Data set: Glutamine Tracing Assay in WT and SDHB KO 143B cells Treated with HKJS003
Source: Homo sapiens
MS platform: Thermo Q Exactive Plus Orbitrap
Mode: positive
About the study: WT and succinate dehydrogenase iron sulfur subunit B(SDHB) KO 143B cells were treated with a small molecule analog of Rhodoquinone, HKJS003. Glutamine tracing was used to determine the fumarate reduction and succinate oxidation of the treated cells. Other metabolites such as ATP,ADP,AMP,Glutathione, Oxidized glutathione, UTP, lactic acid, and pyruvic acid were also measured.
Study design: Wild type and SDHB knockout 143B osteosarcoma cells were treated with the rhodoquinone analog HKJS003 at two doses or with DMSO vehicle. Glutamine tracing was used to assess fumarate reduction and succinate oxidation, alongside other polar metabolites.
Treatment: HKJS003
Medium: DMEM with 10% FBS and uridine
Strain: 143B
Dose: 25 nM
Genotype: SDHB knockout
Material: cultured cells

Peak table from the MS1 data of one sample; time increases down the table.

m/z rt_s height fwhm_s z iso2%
127.123 620 3.6e4 20 - -
282.120 620 3.6e4 7 - -
287.130 620 3.2e4 6 - -
192.102 620 2.8e4 13 - -
405.023 621 7.8e4 15 - -
91.055 621 6.8e4 17 - -
358.876 621 4.5e4 15 - -
138.103 621 3.3e4 31 - -
206.154 621 3.1e4 13 - -
133.080 621 2.8e4 15 - -
183.102 621 2.5e4 13 - -
380.858 623 5.7e4 23 - -
106.053 623 5.3e4 149 - -
278.994 623 3.7e4 17 - -
358.234 623 3.5e4 15 - -
405.172 623 2.5e4 9 - -
298.097 624 9.8e4 20 - -
230.964 624 3.8e4 15 - -
250.094 624 3.5e4 20 - -
614.484 624 3.5e4 17 - -
241.216 624 3.2e4 52 - -
686.203 624 3.0e4 20 - -
155.107 624 2.6e4 16 - -
336.140 625 1.3e5 12 1 -
291.082 625 8.1e4 10 - -
134.045 625 5.4e4 7 - -
262.140 625 4.2e4 10 - -
382.866 625 3.8e4 16 - -
263.088 625 3.7e4 12 - -
133.086 625 3.2e4 15 - -
139.075 625 3.2e4 12 - -
208.982 625 3.2e4 10 - -
760.221 625 3.1e4 23 - -
175.090 625 2.8e4 28 - -
198.113 625 2.7e4 16 - -
203.007 627 1.9e5 77 - -
300.892 627 1.1e5 25 - -
313.064 627 5.8e4 10 - -
300.984 627 4.6e4 70 - -
746.098 627 3.7e4 7 - -
139.988 627 3.2e4 29 - -
262.907 628 1.8e5 25 - -
234.077 628 1.6e5 33 - -
330.073 628 1.4e5 39 - -
183.975 628 1.3e5 29 - -
290.146 628 7.3e4 13 - -
158.922 628 7.3e4 25 - -
379.916 628 4.1e4 15 - -
243.074 628 4.1e4 29 - -
651.147 628 4.1e4 19 - -
206.191 628 3.7e4 160 - -
645.132 628 3.5e4 13 - -
128.082 628 3.2e4 38 - -
268.104 628 3.0e4 16 - -
180.045 628 2.3e4 12 - -
335.090 630 1.1e5 31 - -
237.955 630 6.7e4 38 - -
250.051 630 3.9e4 28 - -
259.191 630 3.0e4 32 - -
429.279 630 2.7e4 19 - -
124.044 631 2.9e4 38 - -
284.889 631 2.8e4 13 - -
204.148 631 2.4e4 12 - -
158.986 633 8.1e4 47 - -
336.087 633 6.9e4 36 - -
340.081 633 6.4e4 10 - -
322.874 633 4.7e4 22 - -
278.881 633 4.3e4 22 - -
399.034 633 3.7e4 23 - -
137.107 633 3.6e4 36 - -
198.017 633 3.6e4 20 - -
156.991 634 2.1e5 42 - -
164.930 634 1.6e5 26 - -
484.277 634 1.0e5 17 - -
180.904 634 4.6e4 23 - -
650.148 634 4.2e4 28 - -
205.004 634 4.2e4 13 - -
236.957 634 4.2e4 23 - -
222.112 634 4.1e4 38 - -
130.164 634 3.8e4 17 - -
340.884 634 3.6e4 16 - -
144.928 634 3.4e4 17 - -
117.139 634 3.1e4 15 - -
326.014 634 3.0e4 17 - -
74.077 634 2.8e4 17 - -
123.092 634 2.2e4 9 - -
128.954 636 1.3e5 22 - -
220.926 636 1.2e5 28 - -
147.078 636 5.3e4 35 - -
188.129 636 3.7e4 23 - -
132.166 636 3.1e4 22 - -
160.097 636 3.0e4 12 - -
281.939 636 3.0e4 19 - -
122.007 636 2.4e4 13 - -
151.035 637 6.0e4 75 - -
313.176 637 4.1e4 12 - -
708.512 637 3.6e4 16 - -
313.321 637 3.3e4 51 - -
331.070 637 3.2e4 15 - -
220.170 637 2.7e4 6 - -
